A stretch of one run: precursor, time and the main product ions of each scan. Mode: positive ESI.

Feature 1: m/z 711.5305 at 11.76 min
strong (>30%): 433.3008 434.3043
medium (5-30%): 102.1313 157.0935 159.1165 164.1049 236.1535 282.2753 285.1829 455.3499 474.3728 495.2622 496.2797 504.3708 551.3262 644.5161 708.5577
weak (<5%): 125.1301 163.0026 446.3167 452.3312

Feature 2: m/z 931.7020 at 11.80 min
strong (>30%): 335.2189 597.4778 843.6068 844.6043 913.6773 914.6843 931.6943
medium (5-30%): 109.1022 336.2198 563.3677 633.4390 651.4529 653.4799 654.4709 678.4681 762.5615 792.5601 801.5444 802.6018 803.5826 807.6094 845.6127

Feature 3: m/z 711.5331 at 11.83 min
strong (>30%): 433.3061
medium (5-30%): 393.3098 434.2730 434.3117 474.3840 693.5259 709.5439 711.5407
weak (<5%): 144.1031 236.1553 237.1407 265.1972 282.2868 356.3842 368.3525 406.2822 409.2657 433.2251 435.3138 474.3368 551.5007 684.5261

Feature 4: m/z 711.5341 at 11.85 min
strong (>30%): 433.3112 711.5335
medium (5-30%): 434.3154 435.3205 472.3548
weak (<5%): 172.0983 213.0837 236.1524 302.2156 436.3163 462.3764 474.3692 503.3139 573.4446 595.4680 608.4111 664.4688 670.9658 693.4407 709.1785

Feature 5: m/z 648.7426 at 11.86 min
strong (>30%): 648.7391
medium (5-30%): 272.2932 328.3553 338.3915 646.7203
weak (<5%): 244.2604 286.3130 316.1217 330.3738 340.4121 365.2016 559.5374

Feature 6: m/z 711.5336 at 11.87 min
strong (>30%): 433.3073 434.3107 711.5306
medium (5-30%): 135.1183 185.1027 236.1493 435.3065 474.3828 551.3195 709.5511
weak (<5%): 144.1069 152.1094 258.0717 271.2799 470.3480 475.3796 575.4976 607.3878 651.6550 691.5721 693.5306 709.6026

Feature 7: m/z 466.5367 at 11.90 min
strong (>30%): 466.5316
medium (5-30%): 105.0718 127.1125 203.0951 208.0512 211.1039 212.2391 214.2551 240.2738 242.2813 263.1234 267.2691 452.5061 464.5053
weak (<5%): 153.0035 193.0849 284.3079 325.2378 463.2437

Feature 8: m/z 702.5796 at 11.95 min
strong (>30%): 702.5754
medium (5-30%): 97.1081 209.1325 269.1267 274.2590 276.2670 277.2684 300.3207 410.3026 460.1532 672.5519
weak (<5%): 167.0595 193.0958 199.1474 221.2223 336.2556 366.3184 563.4975 576.5379

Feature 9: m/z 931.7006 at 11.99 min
strong (>30%): 803.5825 804.5874 805.5978
medium (5-30%): 207.0984 287.1616 333.2035 487.3533 523.3350 597.4119 598.3805 634.4473 653.4704 793.5917 806.5896 807.6043 821.6307 845.6356 885.6473 886.6539 913.6709 913.7120 914.7153

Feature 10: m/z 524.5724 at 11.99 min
strong (>30%): 522.5635 524.5730
medium (5-30%): 97.1022 239.2360 268.2932 282.3128 296.3269 328.3521 504.5479 521.5850
weak (<5%): 165.1352 183.1785 205.0492 212.2470 270.2191 270.9767 273.3038 283.3067 506.5573 506.5857 522.4570 522.6623

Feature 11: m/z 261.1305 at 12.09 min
strong (>30%): 175.0613 261.1313
medium (5-30%): 134.0982 150.0647 233.8885

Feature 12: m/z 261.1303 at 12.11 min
strong (>30%): 175.0604 261.1302
medium (5-30%): 146.0562 147.0619 148.0681 164.1076 177.0631 188.0734 193.1100 194.1285 200.1160 201.0819 202.0956 213.0097

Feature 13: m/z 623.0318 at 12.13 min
strong (>30%): 393.9702 477.9885 540.0067 558.0165 620.7076 623.0320
medium (5-30%): 245.9421 292.9203 300.3278 311.9471 329.9564 331.9504 353.9564 373.9648 413.9764 415.9747 455.9849 457.9842 475.9935 478.9894 541.0070 559.0226

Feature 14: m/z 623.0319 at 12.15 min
strong (>30%): 475.9922 477.9879 540.0041 558.0177 620.7090 623.0293
medium (5-30%): 289.9409 300.3294 331.9514 333.9511 351.9534 353.9559 373.9599 393.9680 395.9649 413.9696 415.9700 455.9818 457.9813 478.9912 541.0043 559.0155

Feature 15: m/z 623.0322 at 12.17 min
strong (>30%): 477.9897 540.0051 623.0320
medium (5-30%): 289.9430 331.9528 351.9608 393.9706 413.9731 415.9693 455.9866 475.9933 541.0037 558.0165 620.7038
weak (<5%): 274.9312 309.9479 329.9610 353.9572 391.9709 395.9657 457.9807 478.9922

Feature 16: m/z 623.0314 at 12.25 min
strong (>30%): 477.9903 540.0068 623.0333
medium (5-30%): 158.9669 216.9236 226.9514 289.9427 329.9535 331.9525 351.9585 393.9680 395.9627 413.9745 415.9720 455.9883 457.9786 475.9936 541.0082 558.0151 620.7123
weak (<5%): 288.9297 292.9414

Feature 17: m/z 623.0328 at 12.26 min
strong (>30%): 477.9871 540.0056 558.0132 623.0319
medium (5-30%): 216.9232 226.9502 287.9449 289.9502 291.9330 331.9501 333.9500 351.9620 393.9696 413.9724 415.9719 455.9836 457.9798 475.9913 541.0061 620.6986
weak (<5%): 391.9723 559.0221

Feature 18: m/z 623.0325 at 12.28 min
strong (>30%): 477.9907 540.0058 558.0167 623.0335
medium (5-30%): 287.9471 289.9423 331.9503 351.9571 353.9579 393.9692 413.9767 415.9735 455.9881 457.9771 475.9905 478.9898 541.0118 559.0208
weak (<5%): 290.9250 333.9478 371.9648 373.9617

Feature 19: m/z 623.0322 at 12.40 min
strong (>30%): 477.9888 540.0054 558.0157 623.0310
medium (5-30%): 269.9380 289.9448 331.9515 351.9588 393.9691 395.9684 413.9774 415.9714 455.9862 457.9799 475.9928 541.0067 559.0187
weak (<5%): 287.9471 290.9230 333.9475 373.9654 478.9880

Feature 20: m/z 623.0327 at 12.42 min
strong (>30%): 477.9898 540.0067 558.0167 623.0329
medium (5-30%): 287.9469 289.9438 331.9536 351.9608 393.9701 413.9773 415.9739 455.9869 457.9830 475.9918 478.9870 541.0113
weak (<5%): 125.9920 290.9285 329.9560 333.9518 353.9580 395.9683

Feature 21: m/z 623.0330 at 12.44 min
strong (>30%): 477.9876 540.0063 558.0150 623.0315
medium (5-30%): 289.9437 331.9523 351.9619 353.9530 393.9701 413.9752 415.9720 455.9861 457.9815 475.9936 541.0077
weak (<5%): 290.9294 329.9580 373.9647 391.9728 395.9680 478.9909 559.0212

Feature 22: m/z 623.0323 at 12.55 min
strong (>30%): 477.9888 540.0063 558.0183 623.0322
medium (5-30%): 289.9422 331.9533 351.9592 393.9711 413.9774 415.9719 455.9876 457.9834 475.9947 541.0090
weak (<5%): 287.9482 290.9267 291.9366 333.9509 353.9560 373.9647 395.9649 478.9898

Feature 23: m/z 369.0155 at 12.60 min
strong (>30%): 123.0815 123.9965 124.0914 133.9686 145.0459 152.0624 207.0128 230.8853 232.9279 250.9390 266.9105 268.9543 270.9808 271.9832 280.9734 289.9528 314.9544 327.1508 328.0091

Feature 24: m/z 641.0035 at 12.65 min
strong (>30%): 602.0256
medium (5-30%): 256.9338 320.7712 414.0854 502.7309 517.9990 538.0043 540.0045 546.8181 603.0230 622.0269 624.7936 626.2333 641.0089

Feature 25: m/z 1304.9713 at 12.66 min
strong (>30%): 622.0302 701.9584 703.9584
medium (5-30%): 284.9226 623.0292 683.8824 683.9444 685.9492 702.6829 702.9562 704.9935 705.9839 711.9562 713.9480 842.1613 1304.9766
weak (<5%): 238.9222 712.9583 724.9965 870.0396 893.1300 1012.8956

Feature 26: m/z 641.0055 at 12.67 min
strong (>30%): 602.0256
medium (5-30%): 192.9100 331.9624 453.1247 455.9897 477.0051 519.9765 522.7545 603.0224 616.4256 622.0398 637.9760
weak (<5%): 250.9357 250.9556 320.8350 381.2396 455.1676 463.1280 508.4071 518.9185 536.6569 575.6721

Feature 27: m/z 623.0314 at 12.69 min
strong (>30%): 477.9887 540.0057 558.0162 623.0317
medium (5-30%): 289.9421 331.9539 351.9603 393.9706 413.9769 415.9715 455.9861 457.9840 475.9933 541.0093
weak (<5%): 269.9370 287.9481 291.9373 329.9565 373.9652 395.9628 478.9886 559.0172

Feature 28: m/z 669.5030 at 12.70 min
strong (>30%): 622.0278
medium (5-30%): 477.9867 520.0069 540.0034 602.0200 623.0302 624.0391 630.4749 641.0089
weak (<5%): 317.9658 328.4046 465.1261 492.7166 505.7175 527.7483 539.9371 539.9807 562.0270 570.3742 574.7339 639.4697 657.9738

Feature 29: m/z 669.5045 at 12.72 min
strong (>30%): 602.0196 622.0305
medium (5-30%): 540.0000 603.0249 623.0310 641.0010
weak (<5%): 262.8559 300.9197 332.3972 360.0286 364.6600 415.9713 483.7785 506.8283 520.0033 522.0222 613.6440 615.2125 624.0594 641.5168 649.4927 650.4688

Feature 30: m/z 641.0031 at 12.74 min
strong (>30%): 602.0230
medium (5-30%): 539.9994 603.0240
weak (<5%): 177.0033 210.9118 245.0432 248.8954 254.9349 290.0013 300.9153 333.9591 337.2014 395.9745 432.9793 478.0022 517.9996 541.0127 574.7899 582.0023 601.9383 622.0158 637.9917

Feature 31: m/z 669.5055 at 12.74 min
strong (>30%): 622.0258
medium (5-30%): 602.0165 623.0361 640.9931 648.9984
weak (<5%): 144.0084 266.9611 355.9162 392.9586 477.9978 483.7443 504.6746 517.9908 520.0161 523.8343 530.1251 574.6481 601.9645 603.0112 641.0552 641.5132 650.9763

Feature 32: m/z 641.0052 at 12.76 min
strong (>30%): 602.0217
medium (5-30%): 518.0029 540.0047 582.0078 603.0322 622.0284 637.9855
weak (<5%): 250.9355 254.9428 288.9427 317.0024 335.2101 337.2016 352.8237 455.9870 477.9907 511.8628 553.3867 562.0177 583.0217 617.9814 619.9749

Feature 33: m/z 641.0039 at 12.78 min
strong (>30%): 602.0207
medium (5-30%): 517.9983 540.0087 582.0139 603.0230 641.0055
weak (<5%): 310.9892 413.9719 435.9723 519.0116 604.0335 622.0450 637.9800 639.0051

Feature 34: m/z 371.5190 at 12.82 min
strong (>30%): 136.9916 155.0014 175.0091 245.9304 247.9022 247.9310 265.9457 267.9385 280.9891 289.9433 292.9341 308.9908 309.9484 331.9576 353.9571 355.9443

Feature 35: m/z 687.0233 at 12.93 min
strong (>30%): 540.0036 602.0239
medium (5-30%): 273.9262 299.0490 331.8728 333.0105 373.9587 393.9559 413.9787 477.9850 499.9926 520.0027 538.0117 541.0173 582.0154 603.0241 622.0210 628.9851 648.9864 675.9486
weak (<5%): 309.9521 649.9747

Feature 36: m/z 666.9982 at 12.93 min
strong (>30%): 622.0313
medium (5-30%): 540.0122 582.0262 602.0213 623.0317 624.0384 641.0035
weak (<5%): 288.9208 455.9971 520.0044 621.9543 639.9734 646.4841 651.9451 657.9736

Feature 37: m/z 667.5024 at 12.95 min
strong (>30%): 602.0219 622.0300
medium (5-30%): 415.9811 437.9846 477.9835 540.0104 623.0405
weak (<5%): 311.9303 353.9534 379.8824 393.9718 413.9561 472.9434 475.9910 489.1354 498.2279 558.0256 582.0096 584.0055 603.0251 639.0095 646.6741

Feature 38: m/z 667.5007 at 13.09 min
strong (>30%): 622.0289
medium (5-30%): 393.9715 477.9859 540.0150 541.0055 561.9987 582.0052 602.0218 623.0295
weak (<5%): 161.0255 290.9449 371.9754 373.9482 440.9425 453.9900 517.9922 520.0145 522.0052 559.0226 603.0957 637.9738 657.9824

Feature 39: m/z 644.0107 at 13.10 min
strong (>30%): 602.0245 644.0136
medium (5-30%): 290.9412 373.9557 391.9747 393.9653 413.9733 457.9995 476.0010 478.9762 518.0075 538.0337 540.0037 542.0016 560.3483 562.0100 582.0125 603.0241 617.9589 619.9802 637.9766 639.9574

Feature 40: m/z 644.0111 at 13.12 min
strong (>30%): 602.0261 603.0322 644.0143
medium (5-30%): 286.9346 287.9486 288.9267 296.8980 368.8514 373.9642 455.9819 518.0076 555.0373 562.0175 563.0104 582.0029 583.0154 599.9601 619.9669 637.9728 639.9578 639.9966 641.0034

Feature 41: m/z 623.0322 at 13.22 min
strong (>30%): 477.9885 540.0056 558.0153 623.0328
medium (5-30%): 289.9428 331.9533 351.9588 353.9555 393.9702 413.9744 415.9727 455.9861 457.9853 475.9931 541.0099
weak (<5%): 269.9369 287.9471 291.9385 309.9506 329.9580 395.9656 559.0191

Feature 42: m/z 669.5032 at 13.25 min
strong (>30%): 622.0332
medium (5-30%): 540.0079 583.0053 602.0121 603.0348 623.0272 641.0156
weak (<5%): 267.1780 295.9762 582.0205 588.1929 621.9238 638.9939

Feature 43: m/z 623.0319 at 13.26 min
strong (>30%): 477.9885 540.0063 558.0164 623.0324
medium (5-30%): 289.9418 331.9535 351.9603 393.9709 413.9761 415.9723 455.9875 457.9815 475.9931 541.0080
weak (<5%): 269.9371 311.9493 329.9584 333.9497 353.9569 373.9641 478.9873 559.0173

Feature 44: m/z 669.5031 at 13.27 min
strong (>30%): 622.0295
medium (5-30%): 540.0140 602.0222 623.0284 648.9641
weak (<5%): 455.9913 461.8377 519.9501 520.0047 548.7238 621.8640 624.0306 649.4492 649.9720

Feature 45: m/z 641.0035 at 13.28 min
strong (>30%): 602.0248
medium (5-30%): 540.0063 562.0153 582.0148 603.0367 640.9969
weak (<5%): 129.0671 309.9417 371.9518 409.8376 455.9878 482.1969 515.9684 517.9954 538.0192 604.0505 619.9822 637.9621

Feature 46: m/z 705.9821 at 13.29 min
strong (>30%): 602.0225 644.0092 705.9840
medium (5-30%): 540.0083 561.9977 582.0231 601.9700 645.0072 685.9742
weak (<5%): 158.0137 323.0919 416.9062 456.9955 592.0155 596.6769 604.0158 614.8198 621.7869 622.0287 623.0276 686.9860

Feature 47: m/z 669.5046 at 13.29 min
strong (>30%): 622.0323
medium (5-30%): 477.9806 540.0072 582.0032 602.0222 603.0201 604.0301 604.1911 621.9332 623.0299 624.0220 648.9855
weak (<5%): 118.9931 551.1743 597.1417 625.0448 633.0954 641.0001 662.2759

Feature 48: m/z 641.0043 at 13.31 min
strong (>30%): 602.0256
medium (5-30%): 455.9856 540.0076 582.0186 603.0291
weak (<5%): 224.0244 320.9867 393.9818 453.9884 518.0049 522.0290 530.9151 536.3513 619.9698 637.9747

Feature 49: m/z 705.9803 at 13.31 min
strong (>30%): 644.0088
medium (5-30%): 135.0176 602.0206 603.0352 643.9398 645.0049 659.9592 677.9856
weak (<5%): 168.0008 309.9641 374.1903 393.9681 500.0049 519.0164 558.0209 582.0095 685.9825

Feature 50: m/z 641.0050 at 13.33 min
strong (>30%): 602.0213 603.0269
medium (5-30%): 353.9529 518.0045 540.0078 563.0020 582.0060 604.0371 637.9701 640.9993
weak (<5%): 275.0983 310.9840 320.0764 380.8557 449.0933 456.0044 488.0360 520.0129 538.0066 583.0182 600.9294

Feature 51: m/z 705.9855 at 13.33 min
strong (>30%): 602.0228 644.0118 705.9849
medium (5-30%): 382.0046 523.7167 582.0115 586.9197 603.0240 619.9702 643.9422 645.0181 657.9756 658.6571 665.9793 685.9615 686.0074
weak (<5%): 337.1992 358.2124 435.9826 622.0211 637.9585

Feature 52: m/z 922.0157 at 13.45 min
strong (>30%): 922.0125
medium (5-30%): 182.9617 239.0998 273.9285 314.2022 622.0251 822.0176 857.5411

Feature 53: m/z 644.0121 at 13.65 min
strong (>30%): 602.0240 644.0110
medium (5-30%): 123.9994 204.9686 227.9760 268.9825 290.9297 331.9562 371.9709 492.8739 518.0039 519.0059 521.9941 540.0261 543.0019 561.9979 582.0209 603.0292 604.0698 637.9770 640.9594
weak (<5%): 201.0507

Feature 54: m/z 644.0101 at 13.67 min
strong (>30%): 602.0238 644.0117
medium (5-30%): 157.0014 222.9795 266.9301 371.8716 415.9753 455.9888 475.9919 510.7355 518.0045 540.0003 541.0261 559.9570 562.0043 581.9968 603.0220 604.0294 619.9788 622.0394 637.9806 639.9655

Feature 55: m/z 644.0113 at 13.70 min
strong (>30%): 602.0219 644.0191
medium (5-30%): 125.9920 210.9252 272.9384 366.9807 373.9713 393.9644 418.8976 475.9797 478.9796 499.9972 518.0050 538.0023 539.9880 542.0087 582.0209 597.9551 599.9674 603.0262 637.9857 641.0067

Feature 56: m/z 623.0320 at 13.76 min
strong (>30%): 477.9891 540.0059 558.0172 623.0323
medium (5-30%): 289.9426 331.9538 351.9592 353.9547 393.9689 413.9759 415.9724 455.9875 457.9821 475.9927 541.0082
weak (<5%): 125.9921 291.9397 329.9570 333.9490 373.9647 395.9660 478.9892

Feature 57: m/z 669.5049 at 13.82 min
strong (>30%): 622.0294
medium (5-30%): 226.8890 297.9768 299.2581 391.8893 507.8884 539.9936 560.0442 582.0322 582.0932 602.0222 603.0210 612.6226 620.6755 623.0244 624.0418 646.9873 648.9958 649.5027 657.4915

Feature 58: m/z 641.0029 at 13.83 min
strong (>30%): 602.0255
medium (5-30%): 455.9822 518.0046 582.0168 603.0301 640.9947
weak (<5%): 181.0433 228.9802 310.9965 331.9016 351.3756 391.9984 461.7927 520.0063 529.9315 540.0062 582.9614 602.1931 604.0219 618.9740 622.0007 637.9730

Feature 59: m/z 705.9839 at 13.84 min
strong (>30%): 602.0234 644.0150 705.9852
medium (5-30%): 179.0387 337.2080 448.8019 460.1194 603.0225 622.0262 645.0035 685.9785
weak (<5%): 478.9771 517.9674 540.0029

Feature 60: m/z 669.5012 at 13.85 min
strong (>30%): 622.0280
medium (5-30%): 232.9252 290.9745 319.9168 331.2139 413.9725 477.9694 540.0179 602.0242 603.0278 607.1492 621.9682 623.0312
weak (<5%): 210.9618 337.1971 412.0919 414.9755 456.0023 525.2836 637.9557 639.4942 641.0029

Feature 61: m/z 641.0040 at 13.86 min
strong (>30%): 602.0236
medium (5-30%): 455.9759 518.0128 539.9996 582.0074 603.0255 641.0076
weak (<5%): 156.9972 270.9782 284.9338 288.9512 319.9448 320.9792 330.9763 337.2086 395.9742 454.9924 456.9867 525.7921 562.0181 601.9429 637.9639

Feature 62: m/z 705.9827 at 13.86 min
strong (>30%): 602.0133 644.0109 705.9819
medium (5-30%): 325.0976 562.0093 582.0202 595.9760 645.0128 685.9971
weak (<5%): 177.0103 320.1924 476.9642 477.9911 677.9799

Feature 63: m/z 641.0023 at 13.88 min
strong (>30%): 602.0225
medium (5-30%): 454.0021 538.0038 540.0118 563.0067 582.0233 603.0201 603.0509
weak (<5%): 290.0073 307.9616 412.1557 457.9627 562.0461 601.8049 601.9178 604.0558 622.0519 631.0064

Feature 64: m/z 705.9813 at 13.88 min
strong (>30%): 602.0266 644.0124 705.9857
medium (5-30%): 443.1358 453.9838 495.9301 501.8739 540.0068 562.0035 599.4954 603.0297 618.9601 622.0235 645.0141 685.9913

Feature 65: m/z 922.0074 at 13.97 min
strong (>30%): 922.0117
medium (5-30%): 301.2293 615.9448 622.0357 644.0157 677.9767 789.9700
weak (<5%): 305.2051

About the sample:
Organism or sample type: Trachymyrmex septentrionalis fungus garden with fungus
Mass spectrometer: maXis
Material: fungus garden
Strain: JKS1884
Method: C18 reverse phase, ESI positive, maXis Q-TOF
Extract: dichloromethane-methanol 2:1
Dataset: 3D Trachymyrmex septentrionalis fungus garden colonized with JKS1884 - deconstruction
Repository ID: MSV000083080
